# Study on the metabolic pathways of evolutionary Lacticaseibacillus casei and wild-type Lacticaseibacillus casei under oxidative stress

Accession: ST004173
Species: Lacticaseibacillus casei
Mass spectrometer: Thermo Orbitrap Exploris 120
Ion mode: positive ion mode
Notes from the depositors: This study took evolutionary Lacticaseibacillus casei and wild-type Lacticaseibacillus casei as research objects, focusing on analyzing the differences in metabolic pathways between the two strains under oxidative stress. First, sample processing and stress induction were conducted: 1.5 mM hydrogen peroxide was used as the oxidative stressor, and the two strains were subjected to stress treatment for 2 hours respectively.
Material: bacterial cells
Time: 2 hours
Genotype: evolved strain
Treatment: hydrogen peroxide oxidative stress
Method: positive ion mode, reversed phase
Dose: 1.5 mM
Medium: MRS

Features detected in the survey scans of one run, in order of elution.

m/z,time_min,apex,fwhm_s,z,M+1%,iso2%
633.8712,3.93,2.6e6,3,-,-,-
582.8537,3.93,2.3e6,3,-,-,-
611.8575,3.93,2.3e6,3,-,-,-
218.2113,3.93,2.3e6,2,-,-,-
617.6990,3.93,2.2e6,2,3,61,-
533.9845,3.93,2.1e6,2,3,49,-
529.9814,3.93,9.9e6,2,3,67,-
669.3978,3.93,6.2e6,3,2,72,-
613.3593,3.93,6.1e6,3,3,91,-
547.0082,3.93,5.7e6,3,3,100,-
802.9819,3.93,4.2e6,3,2,81,-
677.9073,3.93,3.4e6,2,2,81,-
621.3930,3.93,3.3e6,3,2,65,-
624.7133,3.93,2.7e6,4,3,79,-
585.0142,3.93,2.7e6,4,-,-,-
541.3321,3.93,2.2e6,3,3,105,-
825.9584,3.93,1.9e6,2,-,-,-
811.4951,3.94,1.1e7,3,2,81,-
686.4259,3.94,6.8e6,3,2,78,-
794.4688,3.94,6.1e6,3,2,71,-
619.0379,3.94,3.6e6,2,3,111,-
535.6570,3.94,3.4e6,3,3,81,-
816.4830,3.94,3.1e6,3,2,80,-
643.4069,3.94,2.2e6,3,-,-,-
441.2228,3.94,2.1e6,2,-,-,-
645.7333,3.94,2.1e6,3,-,-,-
833.5088,3.94,7.6e6,3,2,78,-
630.3896,3.94,6.1e6,3,3,99,-
628.0378,3.94,3.2e6,3,1,28,-
550.3329,3.94,2.6e6,3,3,95,-
556.0081,3.94,2.4e6,3,3,87,-
628.7067,3.94,2.3e6,3,-,-,-
633.7136,3.94,2.2e6,3,3,74,-
571.0181,3.94,2.0e6,3,-,-,-
544.6569,3.94,6.9e6,3,3,94,-
561.6836,3.94,5.5e6,3,3,90,-
691.4113,3.94,4.2e6,3,2,71,-
824.9948,3.94,2.2e6,3,2,115,-
642.7129,3.94,2.0e6,3,3,98,-
671.4134,3.95,9.3e6,3,-,-,-
336.2099,3.95,5.9e6,3,2,42,-
855.5213,3.95,4.8e6,3,2,79,-
559.6668,3.95,3.9e6,2,3,61,-
713.4249,3.95,3.6e6,3,2,68,-
645.0642,3.95,3.6e6,4,3,92,-
356.2179,3.95,2.1e6,4,-,-,-
673.4137,3.95,2.1e6,5,-,-,-
708.4381,3.95,7.0e6,3,2,67,-
576.3592,3.95,5.1e6,3,3,74,-
659.7396,3.95,2.6e6,3,3,97,-
565.0081,3.95,2.4e6,2,3,85,-
612.3562,3.95,2.3e6,4,2,58,-
730.4517,3.96,6.5e6,3,2,79,-
574.0076,3.96,3.3e6,4,-,-,-
735.4380,3.96,2.4e6,3,2,89,-
877.5352,3.96,2.3e6,3,2,100,-
674.4174,3.96,2.0e6,3,3,99,-
570.6832,3.96,1.9e6,3,-,-,-
752.4641,3.96,5.5e6,3,2,87,-
591.0344,3.96,4.4e6,3,3,96,-
588.6833,3.96,2.2e6,3,3,88,-
743.9438,3.96,2.1e6,4,-,-,-
774.4776,3.97,3.9e6,3,2,77,-
605.7099,3.97,2.9e6,3,3,83,-
796.4904,3.98,3.1e6,3,2,83,-
243.0876,3.98,2.4e6,2,-,-,-
501.7865,3.98,2.7e6,2,2,57,-
526.2709,4.01,2.3e6,2,2,56,-
81.5206,4.02,2.5e6,52,-,-,-
100.0757,4.04,1.5e7,4,-,-,-
163.1329,4.05,1.3e7,2,1,10,-
185.1148,4.05,3.2e6,2,1,9,-
107.0703,4.05,3.1e6,2,-,-,-
798.3924,4.05,2.5e6,2,1,48,11
399.6996,4.05,2.0e6,2,2,35,-
146.0601,4.07,3.1e6,2,1,11,-
300.1447,4.08,2.0e6,2,1,16,-
90.5069,4.09,4.9e6,14,-,-,-
89.5068,4.10,7.5e6,5,-,-,-
110.0200,4.10,7.2e6,1,-,-,-
98.5120,4.10,2.0e6,4,-,-,-
643.8477,4.10,4.4e6,2,2,78,-
102.0338,4.11,2.0e6,24,-,-,-
747.3720,4.12,1.9e6,2,1,49,13
118.0863,4.14,9.2e6,4,-,-,-
90.5069,4.16,5.3e6,4,-,-,-
112.0179,4.17,8.5e6,4,-,-,-
183.0780,4.17,3.5e6,2,1,8,-
90.5069,4.18,5.7e6,1,-,-,-
83.0604,4.18,3.2e6,4,-,-,-
227.1753,4.18,2.4e6,47,-,-,-
100.0757,4.19,1.5e7,9,-,-,-
90.0549,4.19,2.1e6,2,-,-,-
90.5069,4.20,5.7e6,2,-,-,-
102.0338,4.22,2.1e6,2,-,-,-
90.5069,4.22,6.0e6,2,-,-,-
329.2548,4.23,3.3e6,2,1,17,-
171.1492,4.24,1.9e6,3,1,11,-
90.5069,4.24,6.0e6,1,-,-,-
112.0180,4.25,9.9e6,1,-,-,-
91.5046,4.26,2.6e6,22,-,-,-
90.5069,4.27,6.7e6,1,-,-,-
224.1280,4.27,3.7e6,48,1,15,-
102.0338,4.30,2.3e6,5,-,-,-
90.5069,4.31,7.3e6,3,-,-,-
136.0757,4.32,3.8e6,2,1,10,-
309.0869,4.32,3.6e6,2,1,18,-
90.5069,4.33,7.4e6,1,-,-,-
262.2376,4.34,3.5e6,2,1,13,-
90.5069,4.36,7.9e6,2,-,-,-
83.0604,4.37,3.2e6,10,-,-,-
102.0338,4.38,2.3e6,2,-,-,-
90.5069,4.38,8.5e6,2,-,-,-
269.1359,4.38,4.7e6,3,1,14,-
247.1540,4.38,2.8e6,3,1,16,-
245.0809,4.38,2.2e6,2,1,16,-
91.5046,4.39,3.3e6,3,-,-,-
99.5122,4.40,3.7e6,23,-,-,-
136.0757,4.40,6.5e6,2,1,9,-
90.0550,4.40,2.2e6,3,-,-,-
102.0338,4.40,2.2e6,11,-,-,-
91.5046,4.41,3.5e6,1,-,-,-
99.5122,4.44,4.4e6,3,-,-,-
244.1906,4.46,9.2e6,2,1,15,1
226.1800,4.46,8.8e6,2,1,14,-
118.0862,4.47,9.4e6,26,-,-,-
99.5122,4.47,4.3e6,3,-,-,-
90.0549,4.47,2.2e6,3,-,-,-
83.0604,4.47,3.2e6,11,-,-,-
173.1648,4.47,2.4e6,2,1,11,-
91.5046,4.48,4.1e6,4,-,-,-
295.2267,4.48,2.7e6,3,1,22,-
113.0169,4.49,2.6e6,2,-,-,-
90.5069,4.52,1.0e7,6,-,-,-
91.5046,4.53,4.3e6,2,-,-,-
90.5069,4.54,1.1e7,1,-,-,-
357.2860,4.54,5.6e6,2,1,20,-
90.5069,4.56,1.1e7,1,-,-,-
91.5046,4.57,4.5e6,4,-,-,-
318.3003,4.58,2.2e6,2,1,18,-
943.5265,4.60,7.3e6,2,1,52,17
100.5099,4.60,1.9e6,5,-,-,-
520.7398,4.60,1.9e6,3,2,51,-
90.5069,4.60,1.2e7,3,-,-,-
163.0389,4.63,6.7e6,3,1,10,-
195.0651,4.63,2.5e6,3,1,11,-
255.0764,4.63,3.5e6,2,1,16,-
232.1331,4.64,6.3e6,9,1,15,-
90.0549,4.64,2.3e6,4,-,-,-
83.0603,4.65,3.6e6,2,-,-,-
89.5067,4.65,2.1e6,21,-,-,-
100.5099,4.65,2.0e6,3,-,-,-
378.3214,4.66,3.5e6,3,-,-,-
113.0167,4.67,3.7e6,12,-,-,-
90.5069,4.67,1.4e7,4,-,-,-
91.5046,4.67,5.6e6,1,-,-,-
112.5198,4.67,2.0e6,3,-,-,-
362.3265,4.68,4.8e6,2,1,22,3
83.0604,4.68,3.4e6,2,-,-,-
91.5046,4.69,5.0e6,1,-,-,-
83.0603,4.69,3.3e6,1,-,-,-
913.5152,4.69,2.9e6,2,1,48,14
110.0200,4.69,2.3e6,4,-,-,-
90.0549,4.70,2.0e6,2,-,-,-
288.2549,4.70,3.9e6,2,1,21,-
100.5099,4.71,2.4e6,2,-,-,-
112.5198,4.71,2.0e6,3,-,-,-
190.1226,4.71,8.0e6,2,1,13,-
272.2583,4.71,3.7e6,2,1,18,3
99.5122,4.73,5.7e6,2,-,-,-
90.5069,4.73,1.4e7,3,-,-,-
90.0549,4.73,2.1e6,3,-,-,-
91.5046,4.75,6.4e6,4,-,-,-
332.3157,4.75,3.0e6,2,1,23,-
112.5198,4.75,2.2e6,2,-,-,-
184.9855,4.76,6.5e6,80,-,-,-
199.1803,4.76,2.2e6,3,1,11,-
131.5335,4.76,6.4e6,15,-,-,-
373.2736,4.77,3.9e6,2,1,29,-
110.0200,4.77,2.6e6,10,-,-,-
90.0549,4.77,2.5e6,1,-,-,-
223.0963,4.77,5.6e6,2,1,12,-
149.0233,4.77,4.6e6,2,1,8,-
113.0166,4.78,4.2e6,3,-,-,-
110.0203,4.78,2.3e6,1,-,-,-
100.5099,4.79,2.4e6,3,-,-,-
238.1258,4.79,2.8e6,2,1,17,-
290.2961,4.80,9.9e6,2,-,-,-
228.1957,4.80,5.1e6,4,1,15,-
83.0604,4.80,3.9e6,6,1,8,-
288.2682,4.80,3.5e6,2,-,-,-
112.5198,4.81,2.2e6,4,-,-,-
286.2739,4.81,3.1e6,3,1,21,-
332.3158,4.82,8.8e6,2,1,20,-
100.5099,4.83,2.3e6,1,-,-,-
90.0549,4.83,2.1e6,3,1,6,-
91.5046,4.84,5.9e6,3,-,-,-
385.3173,4.84,5.0e6,2,1,25,3
279.0933,4.84,2.7e6,3,1,21,-
90.5069,4.85,1.5e7,5,-,-,-
